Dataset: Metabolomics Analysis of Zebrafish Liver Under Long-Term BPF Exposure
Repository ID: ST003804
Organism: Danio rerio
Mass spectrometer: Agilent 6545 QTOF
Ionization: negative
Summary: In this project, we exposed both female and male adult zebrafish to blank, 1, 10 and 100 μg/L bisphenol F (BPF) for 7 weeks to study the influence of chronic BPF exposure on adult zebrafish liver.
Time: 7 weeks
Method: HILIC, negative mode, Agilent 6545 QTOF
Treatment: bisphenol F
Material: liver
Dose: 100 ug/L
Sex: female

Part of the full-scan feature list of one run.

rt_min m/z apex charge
1.84 248.1 6.0e2 -
1.86 121.0 1.5e4 -
1.86 91.0 1.1e4 -
1.86 316.3 5.8e3 -
1.86 121.0 3.4e3 -
1.86 568.3 3.0e3 -
1.86 157.1 6.2e2 -
1.86 85.0 4.5e2 -
1.87 134.0 4.0e3 -
1.87 280.1 1.7e3 -
1.87 81.0 5.2e2 -
1.87 165.0 4.9e2 -
1.89 134.0 2.6e3 -
1.91 89.0 8.3e2 -
1.92 87.0 8.9e2 -
1.92 177.0 8.7e2 -
1.94 234.1 1.6e3 -
1.96 145.0 1.2e4 1
1.96 556.4 2.6e3 1
1.96 127.0 1.6e3 -
1.96 83.0 4.4e2 -
1.97 115.1 5.8e2 -
2.02 283.3 1.5e3 -
2.05 111.0 1.2e3 -
2.07 498.3 2.7e3 1
2.07 83.0 1.5e3 -
2.09 336.9 4.7e2 -
2.09 175.0 4.6e2 -
2.10 103.0 2.0e3 -
2.10 85.0 5.0e2 -
2.10 256.2 4.3e2 -
2.12 272.9 4.1e2 -
2.14 210.0 1.2e3 -
2.15 95.0 1.1e4 -
2.15 185.0 2.8e3 -
2.17 85.0 8.6e2 -
2.19 73.0 5.6e2 -
2.20 103.0 3.4e3 -
2.20 100.0 5.9e2 -
2.20 258.9 4.6e2 -
2.22 157.1 6.2e2 -
2.22 163.0 5.3e2 -
2.24 173.0 1.7e3 -
2.24 111.0 1.6e3 -
2.27 208.9 5.1e2 -
2.27 87.0 4.9e2 -
2.29 143.1 5.6e2 -
2.37 154.9 4.2e2 -
2.39 195.0 1.3e3 -
2.45 405.1 2.2e3 -
2.45 236.0 9.8e2 -
2.47 220.1 7.3e2 -
2.50 406.1 5.4e2 -
2.54 143.1 5.2e2 -
2.60 104.0 2.2e3 -
2.62 101.1 4.7e2 -
2.64 187.0 1.2e3 -
2.65 129.0 5.1e2 -
2.68 117.0 2.2e3 -
2.68 89.0 1.5e3 -
2.68 149.0 4.9e2 -
2.68 71.0 4.9e2 -
2.70 395.0 5.3e2 -
2.72 221.0 3.0e3 -
2.73 263.0 1.6e3 -
2.75 166.0 4.2e3 -
2.75 144.0 4.4e2 -
2.82 157.1 6.6e2 -
2.83 134.0 4.3e3 1
2.83 266.1 5.9e2 -
2.85 87.0 4.9e2 -
2.93 89.0 6.3e3 -
2.93 194.9 1.5e3 -
2.93 91.0 9.2e2 -
2.95 210.0 6.7e3 1
2.95 196.0 5.1e3 1
2.95 103.0 1.1e3 -
2.95 115.1 6.2e2 -
2.98 143.1 5.1e2 -
3.05 92.0 6.9e2 -
3.07 272.9 4.1e2 -
3.08 89.0 1.5e4 1
3.08 166.1 2.8e3 -
3.12 392.1 5.2e2 -
3.12 93.0 5.2e2 -
3.12 219.1 5.1e2 -
3.13 237.1 5.9e2 -
3.13 549.1 4.4e2 -
3.15 97.0 5.8e2 -
3.17 218.1 5.1e3 -
3.17 111.0 2.1e3 -
3.17 73.0 9.5e2 -
3.17 243.1 6.1e2 -
3.18 375.1 4.4e3 -
3.20 127.0 1.1e3 -
3.20 75.0 7.6e2 -
3.23 376.1 9.8e2 -
3.25 177.0 2.2e3 -
3.25 145.0 2.1e3 -
3.25 160.1 1.4e3 -
